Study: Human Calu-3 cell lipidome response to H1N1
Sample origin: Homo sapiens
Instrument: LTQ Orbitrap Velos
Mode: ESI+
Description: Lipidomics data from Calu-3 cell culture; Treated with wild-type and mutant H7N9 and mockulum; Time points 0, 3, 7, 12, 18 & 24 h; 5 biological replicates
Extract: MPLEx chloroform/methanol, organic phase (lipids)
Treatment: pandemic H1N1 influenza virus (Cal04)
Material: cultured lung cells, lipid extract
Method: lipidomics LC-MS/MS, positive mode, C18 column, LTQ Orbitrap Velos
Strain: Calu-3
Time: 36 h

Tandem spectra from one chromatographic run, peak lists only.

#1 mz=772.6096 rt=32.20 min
strong at m/z 755.5946, 184.0324.
weak at m/z 713.5696, 754.6920, 385.2992, 503.3104.

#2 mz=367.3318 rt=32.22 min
strong at m/z 308.9752, 339.9379, 293.2240, 349.2452.
weak at m/z 311.2106, 145.0281, 159.0455, 219.1404, 255.1276, 275.3366, 233.1715, 241.2095, 133.0626, 201.1706, 147.0765, 307.2826, 173.1288, 227.1046, 271.1782, 187.1317, 247.1991, 213.1028, 297.2693, 161.0526, 285.2590, 199.1674, 283.2669, 287.1154.

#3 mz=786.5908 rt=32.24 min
strong at m/z 184.0425, 727.3025.
weak at m/z 768.5776, 769.4008, 504.3753, 522.4557, 568.3517, 392.3299, 645.5784, 663.8673.

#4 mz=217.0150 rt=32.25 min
strong at m/z 217.0148.
weak at m/z 155.0679, 173.0782, 177.0058, 157.0950, 111.0425, 114.0898, 158.9449, 138.9906, 158.0099, 199.0940, 115.0486, 175.9823, 187.0016, 174.9687.

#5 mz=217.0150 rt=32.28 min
strong at m/z 157.0269, 172.9943, 199.1171, 175.9818.
weak at m/z 158.0389, 161.1131, 155.1152, 200.1523, 135.1188, 83.0543, 147.1667, 143.1699, 175.0081, 181.2019, 128.9446, 189.1364.

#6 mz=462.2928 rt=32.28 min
strong at m/z 178.0249, 162.0065, 179.0327, 136.9990, 163.0017.
weak at m/z 138.9908, 120.9804.

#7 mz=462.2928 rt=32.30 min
strong at m/z 177.9092, 161.9666, 136.9256.
weak at m/z 445.3348, 178.9541, 402.2491, 443.7597, 312.3483.

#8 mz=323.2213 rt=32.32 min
strong at m/z 305.1383, 287.2380.
weak at m/z 306.2490, 277.2225, 212.8448, 265.2228, 210.9381, 123.0777, 97.0105, 278.9995, 208.8751, 194.0366, 63.9444, 239.0965, 261.1292, 191.9451, 281.1541, 233.2857, 315.9907, 119.1211.

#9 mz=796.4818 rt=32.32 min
strong at m/z 184.0706.
weak at m/z 796.4883, 737.5358, 146.9795, 613.4723, 591.5602, 655.4794, 207.9948, 637.4634.

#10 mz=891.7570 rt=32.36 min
strong at m/z 804.6119, 873.7253, 806.7155, 491.3424, 847.9907, 805.7094, 807.5176.
weak at m/z 803.7773, 774.4772, 833.5173, 860.0408, 749.6404, 824.2742, 834.7417, 874.4858, 651.4852, 523.2737, 706.7878, 882.9847, 677.3778, 769.5460, 555.4936, 864.3944, 563.2019, 550.8267, 603.4789, 600.4843, 755.5576.

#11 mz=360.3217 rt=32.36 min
strong at m/z 360.3228, 122.0948, 105.0685, 320.8499.
weak at m/z 119.0839, 268.2958, 269.9621, 229.9205, 330.8459, 91.0532.

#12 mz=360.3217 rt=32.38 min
strong at m/z 122.0033, 105.0920, 342.2057.
weak at m/z 343.3015, 314.2887, 302.3423, 208.9908, 301.1111, 268.2289.

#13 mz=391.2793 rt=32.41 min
strong at m/z 261.0195, 279.0643, 148.9482, 113.0589.
weak at m/z 166.9545, 71.1032, 233.0096, 373.2777, 289.0586.

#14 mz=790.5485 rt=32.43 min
strong at m/z 605.6573.
weak at m/z 773.5621, 705.4453, 772.5106, 731.4143, 648.0261, 759.9866, 184.0562, 591.3829, 745.3544, 703.3116, 754.7330, 706.5155, 642.1804, 417.4099, 422.1234, 561.3404, 653.4761.

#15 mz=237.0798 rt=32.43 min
strong at m/z 116.9665, 195.0332.
weak at m/z 134.9767.

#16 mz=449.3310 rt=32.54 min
strong at m/z 431.3599, 389.3069, 432.2253, 393.0708, 363.9603, 416.9914.
weak at m/z 242.9682, 440.3937, 414.3350, 295.1529, 390.3353, 364.9651, 255.1767, 391.2447, 263.1818, 406.3773, 387.1542, 319.2584, 337.2574, 405.3384, 221.1439, 211.0519, 411.7428, 253.0289, 347.1227, 370.1557, 433.0808, 290.3603.

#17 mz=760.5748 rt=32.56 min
strong at m/z 183.9639, 743.5349, 617.4269.
weak at m/z 742.7458, 575.5446, 547.4067, 505.2346, 281.0934, 504.3126, 675.3461, 716.2670, 702.4597, 704.3832, 417.2896, 724.5963, 282.0385.

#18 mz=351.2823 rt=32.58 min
strong at m/z 333.2513.
weak at m/z 291.1404, 309.2121, 315.1948, 334.1471, 191.1211, 253.1216, 293.1994, 197.2206, 176.9977, 209.2605, 277.1882, 295.1724, 238.8550, 349.2076, 263.1202, 234.8732, 319.2173, 288.2859, 282.1594, 225.2188, 323.3170, 194.0954, 255.2337, 266.9028, 101.0632, 305.1780, 221.2014.

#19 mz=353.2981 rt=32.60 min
strong at m/z 353.3000.
weak at m/z 109.0996, 95.0844, 116.9666, 97.1000, 123.1152, 111.1158, 135.1149, 137.1302, 330.9156, 121.0999, 229.9209, 265.1368, 149.1304, 209.9066, 205.1942, 274.9658, 177.0066, 99.0795, 331.9137, 335.2375, 164.8442, 275.8086, 194.9747, 311.9964, 96.9813, 135.0872, 141.0669.

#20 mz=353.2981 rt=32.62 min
strong at m/z 335.2540, 317.1727, 336.0750, 293.1426.
weak at m/z 311.2448, 291.3657, 135.1357, 307.2655, 295.0753, 297.0220, 279.1379, 197.1635, 123.1645, 215.0405, 321.2683, 205.2488, 125.0537, 235.1331, 325.2878, 308.7030, 283.2314, 265.0551, 163.1598, 303.2946, 212.9654, 310.1483, 219.1658, 274.2624.

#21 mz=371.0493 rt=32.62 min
strong at m/z 195.0332.
weak at m/z 116.9665, 329.0027, 310.9923, 268.9460, 371.0490, 353.0392.

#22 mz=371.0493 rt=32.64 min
strong at m/z 259.1367, 328.9553, 355.0381, 353.1558, 241.1542.
weak at m/z 128.9688, 147.0507, 195.0029, 311.0547, 295.0654, 111.0987, 313.2403, 354.2675, 325.3221.

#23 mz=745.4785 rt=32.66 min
strong at m/z 219.1709, 184.0704.
weak at m/z 193.0981, 117.0683, 163.1092, 185.0742, 745.4708.

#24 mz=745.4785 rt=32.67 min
strong at m/z 219.0662, 728.4438.
weak at m/z 672.4635, 727.7194, 203.0635, 183.9949, 560.1737, 616.3994.

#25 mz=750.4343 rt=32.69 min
strong at m/z 750.4349, 314.1066.
weak at m/z 532.2698, 184.0706, 370.1686, 219.1711, 152.0046, 185.0910, 241.1528, 185.0744, 588.3331.

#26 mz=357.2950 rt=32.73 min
strong at m/z 316.8538, 227.9219, 267.9637, 115.0374, 326.8491.
weak at m/z 276.8116, 237.9175, 287.0032, 286.8058, 317.8570, 285.2949, 296.2905, 357.2917, 209.9113, 90.0903.

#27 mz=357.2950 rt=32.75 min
strong at m/z 245.1674, 114.9692, 339.2464, 227.0714.
weak at m/z 132.9716, 348.7095, 340.2610, 297.0724, 314.0639, 265.1978, 247.1825, 299.1266, 298.2032, 267.1701, 301.1331, 269.0924, 209.1407, 257.2725.

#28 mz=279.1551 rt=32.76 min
strong at m/z 149.0211, 261.2166.
weak at m/z 95.0845, 149.1302, 201.0435, 261.2527, 179.0330, 109.0996, 123.1155, 219.0535, 161.1277, 261.1803, 135.0813.

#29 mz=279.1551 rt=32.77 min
strong at m/z 204.9969, 166.9660, 261.1771, 148.9715.
weak at m/z 243.2481, 219.1352, 233.0638, 223.0555, 217.1670, 251.2943, 204.1360, 207.1350, 209.1017, 215.2021, 169.0662, 244.1937, 247.0336, 237.0872, 203.1489, 139.0791.

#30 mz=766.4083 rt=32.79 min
strong at m/z 766.4086, 184.0706.
weak at m/z 133.0840, 291.2249, 668.4639, 146.9796, 707.4861, 247.2012, 583.4274, 221.1483, 317.9316, 154.0938, 633.8635, 376.2891, 207.9645, 177.1148, 740.3214, 119.8879, 638.9132.

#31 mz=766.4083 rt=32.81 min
strong at m/z 749.5227, 707.5521, 748.6643, 625.6233, 668.4783.
weak at m/z 681.3879, 747.6506, 723.3802, 644.4814, 548.3648, 705.8811, 607.8580, 482.6684, 730.4471, 184.0901, 510.2883, 703.3076, 646.7611, 722.2147, 623.5182, 721.2417, 397.3305, 485.2958, 495.7294, 708.5814, 582.5988, 679.6104, 572.5779.

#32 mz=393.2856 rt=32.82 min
strong at m/z 149.0212, 150.0246, 393.2893, 151.0262.
weak at m/z 155.0083, 168.0352, 109.0999, 167.0323, 95.0847, 123.1151, 217.0154, 219.1718, 375.3232, 373.2997, 244.7688, 187.8566, 148.0758, 162.0757.

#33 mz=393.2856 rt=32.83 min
strong at m/z 281.2557, 149.9555, 280.2003, 149.0629, 375.2412, 263.1638, 151.0085, 262.1520, 279.2133.
weak at m/z 168.1068, 333.1066, 167.0626, 307.8978, 291.1467, 335.2350, 115.1499, 337.2378, 384.2814, 351.0955, 347.2072, 239.1855, 376.1973, 329.1659, 197.1598, 169.0022, 282.0853, 261.2062, 207.2150.

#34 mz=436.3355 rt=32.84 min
strong at m/z 98.9829.
weak at m/z 210.9469, 212.9439, 184.0709, 124.9989, 149.0210, 208.9510.

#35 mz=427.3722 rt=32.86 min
strong at m/z 111.0425, 129.0528, 101.0584.
weak at m/z 147.0630, 269.2059, 409.3426, 385.2866, 371.2515, 109.0995.

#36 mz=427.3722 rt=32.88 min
strong at m/z 269.1701, 287.1920.
weak at m/z 129.0747, 410.3190, 409.2881.

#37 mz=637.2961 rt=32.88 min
strong at m/z 581.2343, 525.1721, 393.0808, 337.0189, 469.1103.
weak at m/z 147.1148, 239.0430, 637.2934, 295.1064, 184.0705.

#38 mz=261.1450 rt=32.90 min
strong at m/z 243.2079, 149.0217, 197.1314, 121.1009, 243.1723, 163.1752, 201.0201, 99.0017, 142.8586, 104.1076, 205.1538.

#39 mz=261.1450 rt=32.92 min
strong at m/z 243.1709, 149.0288.
weak at m/z 204.8962, 244.0548, 164.9784, 109.0993, 215.0288, 248.9743, 202.0424, 233.1813, 249.8382, 139.0366, 238.0857, 129.8980.

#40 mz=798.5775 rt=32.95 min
strong at m/z 184.0704, 207.9952.
weak at m/z 185.0737, 312.7200, 188.7944, 530.5688, 120.9198, 188.9966, 160.8864.

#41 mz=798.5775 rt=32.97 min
strong at m/z 781.4795, 740.5790, 592.6223, 782.6620, 714.4668, 712.4803, 741.7493.
weak at m/z 739.5455, 184.1223, 614.4906, 742.4263, 755.0184, 683.8975, 701.5358, 547.4237, 299.1154, 591.8092, 208.1009, 494.3611, 783.4623, 489.3708, 736.4343, 248.1696, 637.3440, 369.2567, 546.7744, 790.9858, 675.7695.

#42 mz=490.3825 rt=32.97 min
strong at m/z 100.1109.
weak at m/z 224.9755, 223.9750, 222.9735, 488.2172.

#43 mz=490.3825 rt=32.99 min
strong at m/z 391.2970, 473.4097.
weak at m/z 471.8925, 455.3347, 430.1819, 481.4624, 318.0927, 405.0816, 405.9494, 365.4355, 378.3754, 317.0349, 488.3433, 434.2254, 454.0830, 432.1671, 377.2593, 431.1985, 403.0084, 260.2704, 413.3713, 351.2560, 343.3091, 374.4298, 345.2809, 404.4329, 482.2035, 462.7003.

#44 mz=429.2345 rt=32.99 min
strong at m/z 98.9829, 208.9500.
weak at m/z 318.9174, 359.0232, 341.0127, 370.9580, 149.0425.

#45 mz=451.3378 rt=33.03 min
strong at m/z 433.2959, 391.3008, 395.2193, 434.1271, 245.0922, 365.9184.
weak at m/z 442.7700, 366.8752, 393.3454, 441.9805, 419.2710, 407.0965, 367.9115, 406.3130, 409.2228, 305.2221, 392.3481, 303.1836, 251.2702, 389.4278, 408.4134, 327.9349, 341.2359, 231.2370, 363.3436, 194.8298, 353.2032, 437.5134.

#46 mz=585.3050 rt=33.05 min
strong at m/z 194.9378, 567.5554.
weak at m/z 568.4408, 525.2228, 413.3140, 371.3263, 311.3598, 566.4709, 522.7073, 527.3163, 415.3022, 542.2729, 526.4531, 576.2424, 500.1438, 577.0215, 385.1075, 549.3325, 554.7571, 453.2570, 511.4266, 379.1630, 481.4320, 394.4365, 550.3133, 372.2673, 487.3767, 386.1574.

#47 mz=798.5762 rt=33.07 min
strong at m/z 739.6165, 591.5624, 780.7087, 711.5300.
weak at m/z 763.2987, 184.0076, 785.1350, 738.8966, 615.6367, 657.6398, 208.0703, 573.3607, 682.8131, 224.7885, 755.4032, 644.4946, 531.1725, 675.5100, 439.1970, 557.5182, 679.5393, 467.9064, 781.6345, 713.1249, 742.3612, 613.7381, 473.1152, 333.1613.

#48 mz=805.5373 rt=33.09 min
strong at m/z 788.7168, 414.2863, 620.6542, 787.3749, 662.5261, 413.2666, 415.3946.
weak at m/z 718.4749, 184.0861, 661.6873, 700.4313, 783.7258, 521.4252, 704.3873, 416.5085, 731.5227, 185.0668, 549.5950, 746.5544, 773.4167, 716.9124, 762.8174, 677.5210, 620.0232, 525.5285, 770.7521, 686.5624, 295.1342.

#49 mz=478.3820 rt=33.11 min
strong at m/z 461.3600, 460.2652, 391.4149, 418.0921, 433.3317.
weak at m/z 392.9766, 396.0139, 388.0984, 419.2101, 443.4587, 416.3553, 328.0300, 371.1603, 317.0942, 425.3985, 286.0385, 368.1647, 170.0023, 337.3270, 430.3086, 329.1653, 379.0475, 283.3232, 435.3750, 429.4339, 414.8519, 349.2418, 420.3959.

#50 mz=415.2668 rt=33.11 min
strong at m/z 415.2667, 302.1405.
weak at m/z 301.1370, 303.1429, 189.0131, 190.0166, 171.0029, 172.0064, 191.0181.

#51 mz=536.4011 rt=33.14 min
strong at m/z 536.3995, 104.1057.
weak at m/z 240.0959, 184.0706, 299.0574, 181.0234, 281.0470, 149.0427, 415.0311, 124.9982, 344.9716, 167.0530, 359.0222, 221.0808, 223.0605, 341.0143.
